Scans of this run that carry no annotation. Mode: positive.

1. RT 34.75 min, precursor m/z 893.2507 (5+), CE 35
strong (>30%): 957.326
medium (5-30%): 1978.589 637.337 929.037 836.136 1982.271 1975.365 1238.450 1276.145 874.513 1078.298 786.921 958.053 1153.143 1962.645 952.855 880.782 1926.779

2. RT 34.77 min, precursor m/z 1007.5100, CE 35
strong (>30%): 957.018 983.003 989.271 989.995 957.736 912.266 809.149 953.856 929.147
medium (5-30%): 980.657 996.833 960.390 629.352

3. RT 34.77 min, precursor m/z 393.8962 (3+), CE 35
strong (>30%): 491.403
medium (5-30%): 540.907 198.987
weak (<5%): 171.140

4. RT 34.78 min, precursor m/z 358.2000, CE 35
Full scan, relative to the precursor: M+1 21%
strong (>30%): 227.016
medium (5-30%): 340.221 199.055 243.094 245.174 260.977

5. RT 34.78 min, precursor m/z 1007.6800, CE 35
strong (>30%): 957.251 911.278 808.954
medium (5-30%): 912.353 983.089 929.360 775.494 994.417 925.205 628.568 989.272 928.742 958.005 993.001

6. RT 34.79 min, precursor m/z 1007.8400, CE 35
strong (>30%): 957.465 808.914 911.854 983.406 912.616
medium (5-30%): 628.575 928.848 982.625 910.824 989.303 897.475 972.937 775.340 776.607

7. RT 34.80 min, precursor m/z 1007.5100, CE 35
strong (>30%): 957.108 982.883 965.103 808.989 988.947 992.954
medium (5-30%): 986.351 911.146 992.027 912.305 836.248 628.489 832.105 996.589 953.393

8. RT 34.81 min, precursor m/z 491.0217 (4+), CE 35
strong (>30%): 600.658 482.189 594.587 477.704 437.314 582.635
medium (5-30%): 446.303 429.805 450.697 588.393 1961.119 572.406 589.014 473.367 587.350 441.543 581.183 465.901

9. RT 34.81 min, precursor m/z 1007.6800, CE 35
strong (>30%): 957.435 983.064 808.647 912.384 936.913
medium (5-30%): 911.238 775.341 989.741 628.414 985.833 989.128 929.009 840.356 804.485 663.831

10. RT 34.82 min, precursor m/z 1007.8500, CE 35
strong (>30%): 957.399 983.037 912.371 911.450
medium (5-30%): 929.244 808.921 628.234 629.361 854.503 977.052 801.962 989.721 897.563

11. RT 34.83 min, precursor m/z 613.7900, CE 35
strong (>30%): 604.792 595.144 603.897 585.482 602.258 600.484 596.141 597.930 601.379 599.707 588.836
medium (5-30%): 586.627 551.464 592.045 593.582 577.957 583.715 603.186

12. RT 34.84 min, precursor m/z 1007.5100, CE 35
strong (>30%): 957.190 982.946 912.370 808.552 992.331
medium (5-30%): 908.509 958.247 967.859 628.447 990.106 911.110 949.021 716.717 889.813 897.005 878.661 929.099

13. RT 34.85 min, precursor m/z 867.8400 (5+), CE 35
strong (>30%): 1921.703 957.433 1965.511 1958.653
medium (5-30%): 836.355 1077.905 1276.174 509.366 1997.011 1999.886 1913.185 852.816 1948.448 929.079 911.351 1982.530 915.406 896.961

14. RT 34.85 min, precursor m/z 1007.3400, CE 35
strong (>30%): 808.616 957.059 956.104 988.990 861.940 978.231 911.210 937.914
medium (5-30%): 964.301 994.941 836.335 983.950 912.082 715.362 736.278 873.237

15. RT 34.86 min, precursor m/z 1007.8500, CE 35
strong (>30%): 957.425 911.061 928.939 983.359
medium (5-30%): 972.598 989.699 912.585 958.398 986.290 980.220 664.177 868.039 830.177

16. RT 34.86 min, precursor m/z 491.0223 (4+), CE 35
strong (>30%): 1869.568 600.484 482.199 594.530 477.732 1874.937 470.292
medium (5-30%): 582.697 1947.514 588.578 437.136 429.664 441.804 472.953 432.284 446.221 625.279 450.736

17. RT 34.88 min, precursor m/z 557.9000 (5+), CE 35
strong (>30%): 1972.893 664.332 1985.296 659.866 1906.738 518.523 1992.539
medium (5-30%): 657.969 1990.350 847.630 546.710 1868.131 690.669 647.008 1996.843 1888.377 1940.271 631.511

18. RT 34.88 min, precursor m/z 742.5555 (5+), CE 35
strong (>30%): 826.542 1983.669 1979.715 732.094 1998.367 886.910 855.121 1873.678 726.702
medium (5-30%): 887.585 1986.379 850.866 891.378 729.028 1995.357 859.576 834.590 842.914

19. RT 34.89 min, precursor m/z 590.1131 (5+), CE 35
strong (>30%): 1997.510 1905.410 705.041 1988.454 700.353 625.116 658.224 1989.564 1926.316
medium (5-30%): 1943.318 558.895 1982.284 1946.670 712.158 691.290 573.658 534.185 1964.854

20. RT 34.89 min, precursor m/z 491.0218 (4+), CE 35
strong (>30%): 477.926 1948.008 600.484 594.630 482.368 437.086 450.675 601.272 1946.362 446.407 588.435
medium (5-30%): 1861.831 1958.032 1957.189 1922.739 1953.727 1964.525 473.286

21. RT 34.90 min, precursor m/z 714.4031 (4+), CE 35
strong (>30%): 1989.956 806.496 1996.260 1964.029
medium (5-30%): 807.181 1983.475 1991.984 1993.469 1976.227 1998.460 1972.889 1981.470 1950.764 1997.423 1928.578 844.428 702.947 695.654

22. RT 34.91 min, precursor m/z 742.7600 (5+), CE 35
strong (>30%): 1994.341 826.395 886.834 1990.388 855.011 1986.053 732.103 1973.536 728.778 710.014 806.054 891.220 726.535
medium (5-30%): 843.124 882.462 1953.447 1923.525 787.551

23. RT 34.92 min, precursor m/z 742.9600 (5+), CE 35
strong (>30%): 887.144 826.611 1986.920 732.350 1996.004 1947.589 1877.347 855.212
medium (5-30%): 1976.950 891.636 1871.814 729.374 1981.836 726.844 831.029 1865.754 1900.140 787.380

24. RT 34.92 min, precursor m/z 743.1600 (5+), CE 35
strong (>30%): 887.100 826.635 1972.376 855.113 732.389 709.955 891.644 729.036
medium (5-30%): 843.122 830.991 834.518 726.849 787.371 759.053 687.617 1995.210 868.039 863.502

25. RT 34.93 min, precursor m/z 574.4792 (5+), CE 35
strong (>30%): 693.599 555.041
medium (5-30%): 1995.228 1998.441 689.925 675.619 688.967 497.314 551.213 565.764 668.678 620.345 651.645 540.965 559.663 562.501 1976.757 676.246

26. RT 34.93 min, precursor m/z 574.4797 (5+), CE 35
strong (>30%): 693.580 555.042
medium (5-30%): 1993.489 551.601 1958.958 497.414 565.675 1962.163 1984.105 689.095 620.174 689.775 1885.210 1862.855 675.682 668.774 1979.804 694.577

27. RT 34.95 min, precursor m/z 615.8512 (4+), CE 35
strong (>30%): 583.329 739.808 777.554
medium (5-30%): 555.117 600.477 1947.598 1989.575 1876.540 576.495 701.623 1979.856 1996.196
weak (<5%): 658.553 572.212 1956.248 733.900 702.331

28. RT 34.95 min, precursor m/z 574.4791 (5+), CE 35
strong (>30%): 693.591 554.980
medium (5-30%): 675.757 1862.040 668.656 551.821 689.243 619.994 551.155 694.467 497.141 565.993 541.037 1976.980 1921.762 690.150 1939.068 490.252

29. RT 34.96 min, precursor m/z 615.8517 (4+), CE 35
strong (>30%): 583.268 739.690 1997.457 777.431
medium (5-30%): 555.021 600.273 1918.611 1947.903 576.331 701.778 1927.277 578.786
weak (<5%): 733.955 572.052 506.808 1995.910 584.223 658.671

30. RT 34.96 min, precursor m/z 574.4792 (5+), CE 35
strong (>30%): 693.689 555.125
medium (5-30%): 551.547 497.407 689.617 619.988 565.822 688.903 693.081 675.613 676.229 651.623 554.453 560.563 540.952 668.718 662.723 684.883

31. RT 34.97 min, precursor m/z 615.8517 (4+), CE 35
strong (>30%): 583.397 739.745 777.589
medium (5-30%): 555.174 740.428 600.305 576.518 701.653
weak (<5%): 579.060 771.836 1956.364 658.823 572.101 1917.931

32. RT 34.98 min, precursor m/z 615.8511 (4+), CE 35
strong (>30%): 583.342 739.791 777.593 1915.259
medium (5-30%): 555.100 1997.664 1976.854 600.342 576.490 1969.701 1939.580 578.964
weak (<5%): 1982.449 572.214 658.657 549.997 1951.203 771.726

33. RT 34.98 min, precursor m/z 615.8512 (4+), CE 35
strong (>30%): 583.242 739.659 777.368
medium (5-30%): 554.986 1866.454 1933.687 1943.765 600.386 1907.501 576.322 578.976 771.607 572.159
weak (<5%): 701.742 1997.844 1846.729 1967.527 1995.013

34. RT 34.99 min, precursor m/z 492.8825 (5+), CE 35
strong (>30%): 583.318 549.978
medium (5-30%): 739.736 437.454 555.044 465.746 1997.017 578.933 1984.407 412.622 715.492 576.327 480.393
weak (<5%): 733.902 585.149 425.969 1969.108 584.313

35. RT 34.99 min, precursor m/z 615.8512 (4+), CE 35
strong (>30%): 583.411 777.529 739.644
medium (5-30%): 740.395 555.049 1993.952 1967.406 600.471 576.533 658.921 579.276 701.842 549.955 1897.258
weak (<5%): 1976.944 1985.361 778.339 602.939

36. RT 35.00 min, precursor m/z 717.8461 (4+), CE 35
strong (>30%): 1968.957 891.732 891.067 924.800 925.439 693.554
medium (5-30%): 1997.799 928.181 836.554 707.437 924.093 885.281 837.299 918.783 1978.644 879.259 1960.299 1987.934

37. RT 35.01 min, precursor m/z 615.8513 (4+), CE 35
strong (>30%): 583.344 739.811 777.499
medium (5-30%): 555.043 600.464 576.246 579.060 701.921 658.624
weak (<5%): 1911.449 1935.263 572.232 647.180 584.200 771.376 549.903 772.057

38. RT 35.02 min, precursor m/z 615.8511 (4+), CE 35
strong (>30%): 583.248 739.685 777.414
medium (5-30%): 555.055 1972.240 1999.760 600.297 576.257 771.582 701.711 1948.100 578.969
weak (<5%): 658.632 431.876 1960.633 733.879 585.131 1988.330

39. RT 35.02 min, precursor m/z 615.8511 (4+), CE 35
strong (>30%): 583.396 739.685 777.552
medium (5-30%): 1978.009 555.125 740.410 600.564 778.224 1975.653 576.385 701.935 1911.137 1912.949 1981.232 579.174
weak (<5%): 1992.823 572.190 1996.890

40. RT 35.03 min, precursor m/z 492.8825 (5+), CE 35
strong (>30%): 583.300 549.928
medium (5-30%): 555.063 437.398 739.675 1989.943 465.616 1855.987 412.799 576.452 430.390 715.319 480.364
weak (<5%): 1974.699 584.269 466.446 1977.217 467.177

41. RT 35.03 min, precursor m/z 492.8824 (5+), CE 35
strong (>30%): 583.243
medium (5-30%): 549.886 739.703 554.984 437.465 1959.479 1990.937 465.695 412.640 1980.226 578.769 584.293 715.449 1905.575 480.519 1994.906 1888.728
weak (<5%): 506.903

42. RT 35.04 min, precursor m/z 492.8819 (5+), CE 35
strong (>30%): 583.286 549.984
medium (5-30%): 739.754 437.452 555.074 465.740 480.428 412.679 578.946 715.368 576.303
weak (<5%): 466.717 430.493 602.251 584.298

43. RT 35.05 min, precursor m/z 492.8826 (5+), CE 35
strong (>30%): 583.202 549.865
medium (5-30%): 739.690 437.413 554.953 1976.908 465.576 412.782 715.361 480.469 578.924 584.096
weak (<5%): 576.162 1891.046 526.483 1948.151 733.826 550.751

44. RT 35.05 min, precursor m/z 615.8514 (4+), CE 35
strong (>30%): 583.476 739.802 777.426
medium (5-30%): 1997.577 555.172 778.053 600.318 1985.242 582.842 576.380 1981.497 701.761 740.757
weak (<5%): 578.893 1973.211 771.817 607.216 550.067

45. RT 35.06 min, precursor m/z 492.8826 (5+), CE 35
strong (>30%): 583.367 549.995
medium (5-30%): 555.084 437.515 739.707 465.715 1954.361 480.406 412.673 579.029 715.374 740.331 1963.813 1979.983 576.455
weak (<5%): 466.808 430.522 1966.579

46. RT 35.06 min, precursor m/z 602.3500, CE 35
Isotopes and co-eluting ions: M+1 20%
strong (>30%): 584.350 456.313 369.176 438.192
medium (5-30%): 418.320 305.223 573.439 341.293 428.379 583.452 298.188 589.572 567.526 587.400 593.550 367.190 565.801 411.238

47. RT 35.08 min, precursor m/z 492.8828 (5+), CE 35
strong (>30%): 583.310 549.995
medium (5-30%): 739.793 437.525 555.192 465.747 480.441 578.992 715.383 412.775 430.435 1956.136
weak (<5%): 576.387 1944.589 584.689 466.881 602.393

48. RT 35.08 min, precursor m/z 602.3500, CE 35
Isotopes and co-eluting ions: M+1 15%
strong (>30%): 456.226 584.361 369.157 583.498 438.187
medium (5-30%): 418.204 428.361 298.138 585.415 589.041 566.315 305.130 573.523 341.302 590.382 591.626 567.306 587.575

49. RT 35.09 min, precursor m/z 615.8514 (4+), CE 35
strong (>30%): 583.450 739.926 777.531
medium (5-30%): 555.250 600.442 1950.255 576.377 1974.527 1983.817 701.806 778.458
weak (<5%): 1981.728 572.089 771.655 579.086 1975.205

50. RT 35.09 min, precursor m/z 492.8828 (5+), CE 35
strong (>30%): 583.272 550.073
medium (5-30%): 739.617 437.405 1991.405 555.075 465.586 412.646 480.434 715.464 578.834 1984.436 576.580 602.280 1973.882
weak (<5%): 1891.106 1996.393 1961.064

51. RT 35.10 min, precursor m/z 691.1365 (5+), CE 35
strong (>30%): 778.689 826.430
medium (5-30%): 1992.113 623.195 803.492 1996.562 1999.509 1888.364 774.423 821.947 754.149 1956.091 801.760
weak (<5%): 787.474 642.971 745.687 682.299 677.200

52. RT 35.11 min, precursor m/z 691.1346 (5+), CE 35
strong (>30%): 778.827 826.627
medium (5-30%): 623.297 1967.158 1970.918 1942.718 661.474 643.096 1913.646 803.435 1983.358 745.949 1855.307 787.632 774.746 668.269 1995.691 774.007

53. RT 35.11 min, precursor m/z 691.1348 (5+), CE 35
strong (>30%): 778.673 826.489
medium (5-30%): 623.151 1966.168 1958.278 774.485 787.496 642.985 1997.767 745.709 803.416 661.391 1962.664 801.786
weak (<5%): 827.355 779.826 1993.637 955.202

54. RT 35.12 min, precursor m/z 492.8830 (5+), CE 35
strong (>30%): 583.416
medium (5-30%): 437.498 739.852 555.083 549.955 465.784 550.574 480.399 715.405
weak (<5%): 576.518 412.684 1913.687 579.001 1966.847 1995.429 461.372 1966.063 620.980

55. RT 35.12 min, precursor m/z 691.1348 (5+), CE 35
strong (>30%): 778.803 826.585
medium (5-30%): 623.268 1987.931 1992.125 643.105 661.531 803.414 774.235 1862.328
weak (<5%): 787.605 745.726 774.978 804.094 1997.740 677.677 828.270 1912.624

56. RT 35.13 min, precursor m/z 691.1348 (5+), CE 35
strong (>30%): 778.597 826.377 1999.851
medium (5-30%): 1970.922 623.052 1899.852 1987.107 1964.274 1995.980 678.796 803.373 745.575 801.745 1968.332 774.305 819.525 642.930 1967.673

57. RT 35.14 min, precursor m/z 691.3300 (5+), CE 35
strong (>30%): 826.488 778.666
medium (5-30%): 623.157 1935.575 803.428 1987.251 619.641 745.806 1949.870 643.200 787.455 754.354 774.649 1976.538 779.444 1965.346
weak (<5%): 801.795 774.014

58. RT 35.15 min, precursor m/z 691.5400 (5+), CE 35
strong (>30%): 778.724 826.564
medium (5-30%): 623.350 643.049 1858.545 1981.757 1909.092 745.711 1990.944 803.540 774.336 754.419 1982.384 822.044 1974.406
weak (<5%): 801.322 661.384 1960.445

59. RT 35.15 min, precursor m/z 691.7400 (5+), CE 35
strong (>30%): 778.838 826.660
medium (5-30%): 623.382 787.607 774.549 643.014 1940.203 745.901
weak (<5%): 803.508 661.569 804.138 1960.967 802.316

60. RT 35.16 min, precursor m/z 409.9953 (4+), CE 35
strong (>30%): 522.909 479.256 654.195
medium (5-30%): 523.591 660.732 667.639 508.466 498.940 381.619 655.074 668.525 726.255 398.408 480.343 727.491
weak (<5%): 661.655 350.377 652.153

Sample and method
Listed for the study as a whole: food metagenome, blank sample
Instrument: LTQ-FT (Thermo Fisher Scientific)
Sample: food: Bread; organism: food metagenome
Study: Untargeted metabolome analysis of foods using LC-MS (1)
